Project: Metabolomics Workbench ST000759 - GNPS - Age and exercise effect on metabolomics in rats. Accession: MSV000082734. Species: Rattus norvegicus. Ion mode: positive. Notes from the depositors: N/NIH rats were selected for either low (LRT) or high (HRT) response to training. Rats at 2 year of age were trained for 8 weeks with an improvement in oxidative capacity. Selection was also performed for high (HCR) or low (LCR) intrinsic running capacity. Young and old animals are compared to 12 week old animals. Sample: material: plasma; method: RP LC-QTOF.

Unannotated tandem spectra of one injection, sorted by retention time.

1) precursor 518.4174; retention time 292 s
{"mz": [55.059, 83.089, 88.114, 100.113, 323.218, 430.342, 458.280, 459.241, 501.350, 518.422],
 "abundance": [1, 6, 4, 46, 5, 3, 16, 4, 3, 100]}

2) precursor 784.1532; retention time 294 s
{"mz": [135.062, 460.955, 522.961, 522.979, 599.034, 611.037, 689.086, 749.119, 749.277, 784.151],
 "abundance": [14, 23, 12, 12, 13, 100, 9, 12, 15, 61]}

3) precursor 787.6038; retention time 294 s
{"mz": [184.073, 185.075, 219.176, 285.169, 351.181, 397.294, 769.503, 769.582, 770.504, 787.600],
 "abundance": [14, 2, 1, 1, 1, 5, 2, 15, 1, 100]}

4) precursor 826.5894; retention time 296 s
{"mz": [184.073, 391.284, 419.313, 436.345, 549.488, 808.583, 809.515, 826.591],
 "abundance": [15, 1, 1, 1, 65, 42, 8, 100]}

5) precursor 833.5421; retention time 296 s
{"mz": [219.173, 380.181, 542.285, 598.346, 648.319, 704.407, 760.459, 773.509, 816.511, 833.544],
 "abundance": [16, 5, 6, 9, 3, 2, 6, 4, 32, 100]}

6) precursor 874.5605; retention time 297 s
{"mz": [59.062, 184.073, 597.491, 601.514, 787.581, 814.400, 856.565, 856.648, 857.471, 874.570],
 "abundance": [2, 2, 2, 2, 3, 3, 2, 2, 1, 100]}

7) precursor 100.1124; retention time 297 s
{"mz": [53.042, 55.057, 83.087, 100.115],
 "abundance": [3, 100, 76, 85]}

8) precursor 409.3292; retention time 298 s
{"mz": [71.088, 149.024, 150.027, 151.079, 167.035, 168.033, 279.154, 280.163, 392.287, 409.329],
 "abundance": [3, 100, 43, 6, 11, 5, 5, 8, 69, 27]}

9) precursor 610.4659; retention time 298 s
{"mz": [152.109, 165.087, 252.198, 266.992, 355.076, 431.383, 592.493, 593.297, 610.469],
 "abundance": [2, 23, 16, 17, 43, 55, 17, 6, 100]}

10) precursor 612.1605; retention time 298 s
{"mz": [207.030, 223.058, 266.998, 281.050, 297.081, 355.072, 371.102, 487.064, 595.137, 612.162],
 "abundance": [17, 25, 30, 100, 29, 96, 57, 24, 33, 83]}

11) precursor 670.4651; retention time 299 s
{"mz": [105.070, 119.088, 239.244, 385.299, 501.354, 519.365, 625.420, 653.431, 653.460, 670.468],
 "abundance": [4, 9, 4, 20, 8, 37, 5, 23, 41, 100]}

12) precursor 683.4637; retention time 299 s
{"mz": [59.062, 281.051, 409.256, 567.253, 610.270, 622.368, 623.312, 623.475, 666.370, 683.461],
 "abundance": [7, 2, 2, 4, 4, 2, 15, 2, 2, 100]}

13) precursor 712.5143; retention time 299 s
{"mz": [59.063, 88.113, 519.377, 606.286, 621.296, 661.167, 661.189, 695.530, 710.247, 712.514],
 "abundance": [2, 11, 2, 3, 1, 2, 2, 2, 3, 100]}

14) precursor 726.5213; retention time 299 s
{"mz": [88.114, 184.073, 185.074, 336.124, 414.269, 638.447, 644.300, 685.222, 691.278, 697.504],
 "abundance": [47, 100, 30, 13, 14, 13, 31, 28, 19, 19]}

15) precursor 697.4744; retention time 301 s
{"mz": [514.460, 638.451],
 "abundance": [64, 100]}

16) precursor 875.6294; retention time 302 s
{"mz": [413.265, 485.360, 697.533, 816.512, 816.586, 817.544, 817.577, 875.625],
 "abundance": [100, 6, 3, 3, 2, 3, 10, 65]}

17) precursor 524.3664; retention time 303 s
{"mz": [58.071, 86.100, 87.080, 104.109, 116.104, 184.073, 198.097, 391.287, 506.353, 524.372],
 "abundance": [1, 1, 3, 4, 2, 21, 2, 2, 13, 100]}

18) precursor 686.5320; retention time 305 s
{"mz": [184.072, 514.463, 638.448, 639.458, 657.524, 675.544, 686.524],
 "abundance": [50, 27, 37, 4, 2, 100, 63]}

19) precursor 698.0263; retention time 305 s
{"mz": [146.982, 514.459, 515.463, 638.452, 639.455, 698.026],
 "abundance": [3, 73, 15, 100, 23, 15]}

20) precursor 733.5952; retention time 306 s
{"mz": [184.073, 675.543],
 "abundance": [32, 100]}

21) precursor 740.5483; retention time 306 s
{"mz": [88.113, 350.341, 638.448, 639.450, 680.556, 681.455, 697.524, 698.528, 722.517, 740.538],
 "abundance": [6, 6, 6, 3, 5, 3, 10, 12, 15, 100]}

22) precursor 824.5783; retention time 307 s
{"mz": [184.073, 641.508, 765.501, 806.564, 821.969, 824.575],
 "abundance": [7, 9, 12, 28, 1, 100]}

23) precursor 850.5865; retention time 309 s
{"mz": [184.073, 667.532, 791.514, 832.586, 850.593],
 "abundance": [15, 3, 5, 73, 100]}

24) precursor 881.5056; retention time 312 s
{"mz": [283.021, 490.389, 491.394, 621.481, 718.414, 723.546, 762.443, 821.509, 823.569, 864.558],
 "abundance": [11, 36, 45, 11, 19, 18, 8, 100, 14, 13]}

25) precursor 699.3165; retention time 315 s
{"mz": [119.093, 146.984, 184.076, 516.481, 579.542, 617.101, 639.125, 640.438, 640.466, 697.530],
 "abundance": [15, 8, 100, 55, 8, 17, 9, 40, 18, 46]}

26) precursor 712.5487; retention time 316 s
{"mz": [184.074, 500.482, 518.487, 529.482, 540.476, 653.472, 664.468, 683.003, 701.495, 701.560],
 "abundance": [44, 4, 5, 5, 24, 4, 35, 3, 3, 100]}

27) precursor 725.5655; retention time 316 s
{"mz": [146.981, 184.077, 413.264, 540.477, 541.480, 542.482, 665.472, 666.474, 723.236],
 "abundance": [2, 3, 2, 8, 16, 47, 15, 100, 4]}

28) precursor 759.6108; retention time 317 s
{"mz": [184.074, 701.559],
 "abundance": [28, 100]}

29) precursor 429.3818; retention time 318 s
{"mz": [102.128, 137.097, 163.108, 165.092, 191.106, 205.121, 370.256, 383.325, 411.360, 419.260],
 "abundance": [4, 7, 2, 100, 3, 7, 3, 3, 7, 2]}

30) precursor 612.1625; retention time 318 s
{"mz": [207.033, 223.064, 267.001, 281.052, 297.083, 299.061, 355.070, 373.083, 595.138, 612.166],
 "abundance": [15, 25, 7, 100, 53, 7, 90, 5, 26, 72]}

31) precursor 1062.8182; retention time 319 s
{"mz": [184.069, 664.479, 671.512, 699.562, 701.565, 723.536, 724.536, 724.566, 1032.930, 1062.811],
 "abundance": [7, 8, 6, 6, 16, 100, 11, 17, 8, 63]}

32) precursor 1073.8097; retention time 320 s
{"mz": [540.475, 584.269, 664.460, 675.415, 699.529, 723.544, 724.540, 1042.589, 1052.998, 1073.815],
 "abundance": [6, 3, 21, 3, 3, 100, 7, 3, 3, 57]}

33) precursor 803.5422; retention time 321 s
{"mz": [184.073, 219.174, 220.178, 350.174, 413.266, 568.345, 744.467, 785.581, 786.504, 803.537],
 "abundance": [16, 4, 2, 4, 84, 3, 4, 4, 12, 100]}

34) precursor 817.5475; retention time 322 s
{"mz": [219.175, 346.172, 564.344, 576.268, 632.335, 688.394, 744.456, 759.571, 782.510, 817.543],
 "abundance": [42, 5, 17, 4, 7, 12, 8, 4, 9, 100]}

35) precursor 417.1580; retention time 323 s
{"mz": [57.072, 89.115, 147.110, 215.145, 223.044, 229.008, 279.122, 335.180, 361.088, 417.160],
 "abundance": [5, 3, 3, 6, 5, 12, 5, 13, 13, 100]}

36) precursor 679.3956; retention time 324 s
{"mz": [59.063, 184.073, 185.075, 186.079, 621.346],
 "abundance": [50, 100, 58, 7, 43]}

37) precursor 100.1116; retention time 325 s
{"mz": [53.041, 55.057, 83.089, 100.115],
 "abundance": [5, 100, 75, 86]}

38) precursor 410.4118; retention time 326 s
{"mz": [59.065, 149.024, 150.027, 151.030, 168.039, 319.200, 375.354, 380.269, 393.289, 410.411],
 "abundance": [27, 100, 52, 28, 20, 36, 21, 26, 88, 49]}

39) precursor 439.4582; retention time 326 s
{"mz": [59.065, 67.057, 88.114, 100.113, 109.102, 127.113, 239.139, 352.362, 379.270, 422.368],
 "abundance": [10, 14, 100, 3, 40, 26, 4, 56, 15, 53]}

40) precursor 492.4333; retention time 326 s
{"mz": [100.113, 101.115, 102.130, 251.056, 307.110, 363.177, 419.237, 429.373, 447.354, 475.293],
 "abundance": [15, 8, 100, 5, 12, 20, 7, 36, 9, 18]}

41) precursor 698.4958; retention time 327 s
{"mz": [119.088, 184.082, 514.507, 515.467, 653.439, 653.461, 663.228, 681.429, 681.529, 698.489],
 "abundance": [8, 5, 5, 8, 13, 9, 48, 9, 3, 100]}

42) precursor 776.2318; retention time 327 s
{"mz": [267.000, 281.052, 341.019, 355.071, 371.102, 429.090, 445.121, 503.108, 741.197, 776.232],
 "abundance": [10, 24, 22, 51, 50, 28, 28, 18, 21, 100]}

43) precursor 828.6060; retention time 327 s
{"mz": [184.074, 551.508, 628.393, 645.484, 769.461, 810.598, 811.530, 828.601],
 "abundance": [29, 14, 2, 3, 7, 100, 2, 81]}

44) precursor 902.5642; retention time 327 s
{"mz": [341.307, 625.519, 815.461, 842.518, 885.481, 885.534, 885.569],
 "abundance": [2, 100, 3, 7, 3, 8, 4]}

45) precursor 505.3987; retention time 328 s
{"mz": [59.063, 114.069, 115.085, 165.090, 221.086, 281.057, 392.232, 487.430, 503.781, 505.393],
 "abundance": [71, 7, 1, 9, 4, 9, 11, 3, 9, 100]}

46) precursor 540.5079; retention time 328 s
{"mz": [59.061, 89.063, 133.086, 264.267, 282.048, 283.042, 327.208, 372.964, 441.365, 523.415],
 "abundance": [24, 24, 43, 20, 31, 32, 34, 60, 13, 100]}

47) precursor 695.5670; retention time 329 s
{"mz": [304.156, 304.306, 482.492, 512.503, 579.542, 580.536, 636.452, 636.491, 695.565],
 "abundance": [1, 2, 2, 14, 2, 29, 1, 40, 100]}

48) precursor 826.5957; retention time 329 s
{"mz": [184.073, 436.339, 643.469, 767.459, 808.583],
 "abundance": [25, 2, 24, 27, 100]}

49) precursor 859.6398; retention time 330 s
{"mz": [100.113, 101.115, 283.015, 413.265, 469.333, 772.555, 777.510, 799.521],
 "abundance": [24, 2, 2, 100, 30, 3, 4, 3]}

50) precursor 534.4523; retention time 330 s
{"mz": [88.114, 155.073, 165.097, 397.041, 411.105, 427.091, 439.124, 517.340, 534.447],
 "abundance": [93, 3, 4, 15, 4, 9, 3, 3, 100]}

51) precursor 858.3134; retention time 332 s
{"mz": [100.113, 534.974, 596.971, 596.995, 673.038, 685.045, 685.067, 776.518, 800.570, 858.309],
 "abundance": [12, 3, 1, 2, 1, 3, 4, 4, 2, 100]}

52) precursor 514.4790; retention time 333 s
{"mz": [88.116, 100.115, 102.131, 124.070, 135.084, 221.147, 328.210, 329.206, 397.193, 413.269],
 "abundance": [100, 67, 5, 9, 12, 12, 5, 29, 11, 65]}

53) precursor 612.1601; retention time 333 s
{"mz": [207.029, 223.061, 281.048, 297.080, 355.073, 371.110, 400.992, 489.058, 595.134, 612.162],
 "abundance": [17, 23, 48, 24, 62, 11, 20, 11, 17, 100]}

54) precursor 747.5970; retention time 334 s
{"mz": [124.999, 184.073, 465.347, 674.382, 682.485, 689.555, 729.489, 741.535, 742.565, 747.604],
 "abundance": [2, 34, 3, 2, 2, 18, 1, 6, 5, 100]}

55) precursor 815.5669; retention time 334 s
{"mz": [184.074, 219.174, 233.191, 728.580, 752.534, 756.459, 756.552, 757.555, 798.538, 815.561],
 "abundance": [10, 24, 8, 4, 3, 6, 7, 23, 9, 100]}

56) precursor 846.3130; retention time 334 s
{"mz": [59.064, 88.116, 589.162, 663.506, 736.522, 752.519, 787.488, 811.248, 846.304],
 "abundance": [25, 39, 26, 28, 19, 68, 100, 30, 71]}

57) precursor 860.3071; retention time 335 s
{"mz": [283.017, 536.969, 578.531, 675.062, 687.048, 753.099, 778.540, 787.399, 843.471, 860.304],
 "abundance": [8, 15, 7, 8, 17, 6, 6, 6, 100, 51]}

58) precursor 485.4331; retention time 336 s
{"mz": [59.062, 59.083, 164.983, 425.322, 467.289, 485.430],
 "abundance": [21, 3, 6, 5, 23, 100]}

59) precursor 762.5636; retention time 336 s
{"mz": [125.000, 184.073, 219.175, 621.488, 704.516, 704.582, 745.469, 762.563],
 "abundance": [1, 16, 1, 10, 1, 2, 1, 100]}

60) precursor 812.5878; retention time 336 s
{"mz": [184.073, 627.532, 671.557, 693.437, 752.496, 752.525, 754.537, 780.554, 794.601, 812.597],
 "abundance": [25, 8, 3, 5, 5, 8, 91, 3, 37, 100]}

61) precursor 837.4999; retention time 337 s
{"mz": [429.374, 569.452, 577.518, 693.440, 693.463, 752.515, 777.475, 802.149, 819.610, 837.499],
 "abundance": [5, 9, 79, 7, 5, 64, 5, 5, 5, 100]}

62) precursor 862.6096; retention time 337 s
{"mz": [184.073, 264.268, 502.490, 520.507, 538.521, 777.524, 804.554, 844.612, 845.556, 862.609],
 "abundance": [13, 11, 5, 36, 6, 2, 100, 37, 3, 89]}

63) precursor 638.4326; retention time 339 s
{"mz": [88.113, 223.052, 271.205, 279.116, 335.179, 453.119, 509.185, 565.248, 621.308, 638.432],
 "abundance": [21, 2, 2, 3, 3, 4, 11, 8, 61, 100]}

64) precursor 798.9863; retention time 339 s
{"mz": [125.002, 149.019, 149.029, 184.076, 279.151, 391.275, 614.093, 626.065, 739.451],
 "abundance": [3, 6, 6, 60, 8, 41, 100, 18, 27]}

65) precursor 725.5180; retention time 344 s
{"mz": [542.491, 666.484],
 "abundance": [60, 100]}

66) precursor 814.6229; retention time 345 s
{"mz": [184.074, 756.554],
 "abundance": [14, 100]}

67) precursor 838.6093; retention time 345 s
{"mz": [184.073, 780.552, 838.606],
 "abundance": [11, 100, 22]}

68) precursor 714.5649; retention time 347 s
{"mz": [184.073, 502.503, 520.508, 542.489, 573.490, 666.483, 703.576, 704.579, 714.557],
 "abundance": [33, 3, 2, 24, 12, 40, 100, 3, 44]}

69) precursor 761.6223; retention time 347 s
{"mz": [184.074, 703.575, 761.623],
 "abundance": [25, 100, 17]}

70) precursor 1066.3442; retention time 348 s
{"mz": [184.073, 542.490, 666.479, 667.487, 703.574, 704.576, 725.557, 726.562, 1066.349],
 "abundance": [20, 4, 13, 5, 100, 46, 66, 31, 90]}

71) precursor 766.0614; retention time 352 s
{"mz": [184.073, 666.476, 667.468, 703.558, 703.589, 725.556, 726.561, 727.559, 756.551, 757.539],
 "abundance": [39, 34, 15, 32, 31, 100, 17, 17, 16, 17]}

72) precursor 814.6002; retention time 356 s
{"mz": [184.073, 628.540, 629.544, 756.553, 814.602],
 "abundance": [15, 2, 5, 100, 29]}

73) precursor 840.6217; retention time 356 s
{"mz": [184.073, 782.569, 840.620],
 "abundance": [13, 100, 21]}

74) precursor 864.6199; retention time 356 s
{"mz": [184.074, 806.567, 864.618],
 "abundance": [13, 100, 26]}

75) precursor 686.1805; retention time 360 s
{"mz": [223.065, 267.000, 281.051, 297.084, 341.012, 355.071, 371.102, 373.081, 429.091, 686.181],
 "abundance": [9, 17, 24, 9, 4, 94, 81, 3, 9, 100]}

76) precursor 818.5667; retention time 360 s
{"mz": [184.073, 629.556, 635.492, 731.592, 759.457, 759.497, 760.576, 806.562, 807.573, 818.566],
 "abundance": [14, 1, 2, 1, 3, 1, 3, 1, 1, 100]}

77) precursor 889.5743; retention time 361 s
{"mz": [184.073, 547.521, 621.477, 629.551, 745.470, 804.557, 806.570, 831.575, 871.637],
 "abundance": [4, 5, 3, 100, 4, 19, 27, 3, 8]}

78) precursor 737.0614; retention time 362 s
{"mz": [184.069, 184.080, 185.075, 463.985, 502.494, 522.525, 528.521, 552.070, 707.510, 737.060],
 "abundance": [7, 6, 2, 3, 3, 7, 2, 6, 2, 100]}

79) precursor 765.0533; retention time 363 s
{"mz": [184.074, 185.078, 339.291, 623.506, 624.505, 706.508, 706.531, 706.601, 723.615, 765.043],
 "abundance": [100, 10, 12, 95, 31, 11, 9, 19, 7, 43]}

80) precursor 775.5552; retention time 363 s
{"mz": [184.076, 346.013, 367.206, 478.332, 479.321, 522.540, 550.337, 717.584, 746.043, 775.557],
 "abundance": [17, 2, 1, 5, 1, 1, 4, 27, 2, 100]}

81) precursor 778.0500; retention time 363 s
{"mz": [184.073, 185.074, 645.489, 718.539, 727.556, 727.579, 732.554, 751.574, 778.047],
 "abundance": [24, 3, 3, 7, 5, 3, 100, 4, 15]}

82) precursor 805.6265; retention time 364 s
{"mz": [146.982, 184.074, 600.501, 621.490, 622.491, 645.499, 745.471, 746.483, 782.557, 782.581],
 "abundance": [5, 91, 11, 11, 88, 4, 13, 100, 17, 10]}

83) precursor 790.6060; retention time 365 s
{"mz": [184.074, 369.351, 649.517, 732.552, 756.551, 758.577],
 "abundance": [37, 4, 8, 100, 3, 2]}

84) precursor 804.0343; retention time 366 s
{"mz": [184.074, 185.074, 758.575, 782.566, 783.571, 784.576],
 "abundance": [52, 5, 3, 84, 100, 42]}

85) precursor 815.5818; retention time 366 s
{"mz": [184.074, 630.550, 806.567, 807.571, 815.572],
 "abundance": [20, 2, 100, 95, 11]}

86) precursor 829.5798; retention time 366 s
{"mz": [184.073, 624.500, 645.486, 646.488, 769.476, 770.480],
 "abundance": [5, 5, 15, 100, 12, 99]}

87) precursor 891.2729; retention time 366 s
{"mz": [59.064, 184.075, 614.567, 770.468, 806.597, 807.583, 808.579, 833.586, 833.606, 891.268],
 "abundance": [5, 4, 8, 4, 4, 12, 19, 7, 4, 100]}

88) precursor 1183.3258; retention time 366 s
{"mz": [645.466, 717.576, 718.592, 719.600, 754.537, 780.550, 806.573, 808.583, 828.547, 1183.332],
 "abundance": [10, 13, 17, 14, 24, 13, 40, 14, 82, 100]}

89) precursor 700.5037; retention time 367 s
{"mz": [252.268, 264.268, 282.279, 502.497, 504.515, 520.507, 538.519, 682.561, 683.478, 700.503],
 "abundance": [3, 42, 4, 12, 3, 49, 7, 100, 13, 5]}

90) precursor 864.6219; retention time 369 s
{"mz": [184.073, 806.568, 864.621],
 "abundance": [11, 100, 28]}

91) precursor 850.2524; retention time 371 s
{"mz": [266.999, 281.051, 341.018, 355.070, 371.101, 429.088, 445.120, 503.106, 815.212, 850.248],
 "abundance": [5, 10, 11, 42, 31, 16, 19, 5, 15, 100]}

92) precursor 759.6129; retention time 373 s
{"mz": [86.098, 125.000, 184.073, 184.962, 185.076, 496.339, 497.344, 576.506, 757.151],
 "abundance": [4, 10, 100, 5, 38, 3, 4, 2, 15]}

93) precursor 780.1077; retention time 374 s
{"mz": [184.073, 185.076, 575.505, 579.539, 597.485, 721.477, 758.565, 759.570, 760.576],
 "abundance": [52, 6, 3, 2, 10, 13, 83, 100, 54]}

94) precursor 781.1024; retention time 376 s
{"mz": [184.074, 575.501, 597.482, 598.490, 721.473, 722.481, 758.572, 759.573, 760.575, 761.586],
 "abundance": [58, 24, 100, 30, 95, 40, 29, 62, 61, 18]}

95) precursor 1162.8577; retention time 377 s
{"mz": [184.074, 758.568, 759.571, 760.577, 781.545, 782.564, 783.569, 784.581, 808.585, 809.584],
 "abundance": [12, 100, 47, 2, 3, 5, 3, 5, 47, 24]}

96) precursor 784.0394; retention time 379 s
{"mz": [125.000, 184.074, 185.076],
 "abundance": [3, 100, 10]}

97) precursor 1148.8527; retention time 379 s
{"mz": [184.075, 597.484, 721.487, 722.485, 746.577, 758.567, 759.567, 780.548, 781.554, 1148.836],
 "abundance": [12, 2, 4, 4, 3, 100, 38, 93, 41, 80]}

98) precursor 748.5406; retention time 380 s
{"mz": [184.074, 185.075, 186.078, 359.259, 361.275, 388.261, 390.278, 482.266, 607.507, 730.516],
 "abundance": [92, 25, 11, 100, 55, 35, 62, 9, 65, 8]}

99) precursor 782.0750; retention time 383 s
{"mz": [125.001, 184.073, 598.490, 722.479, 758.553, 758.572, 759.572, 760.568, 761.588, 780.547],
 "abundance": [3, 100, 7, 7, 6, 17, 12, 7, 5, 13]}

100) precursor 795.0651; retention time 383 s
{"mz": [184.074, 758.572, 759.581, 780.552, 781.557, 782.557, 784.583, 785.581, 786.590, 795.059],
 "abundance": [100, 46, 42, 39, 45, 34, 81, 66, 74, 90]}
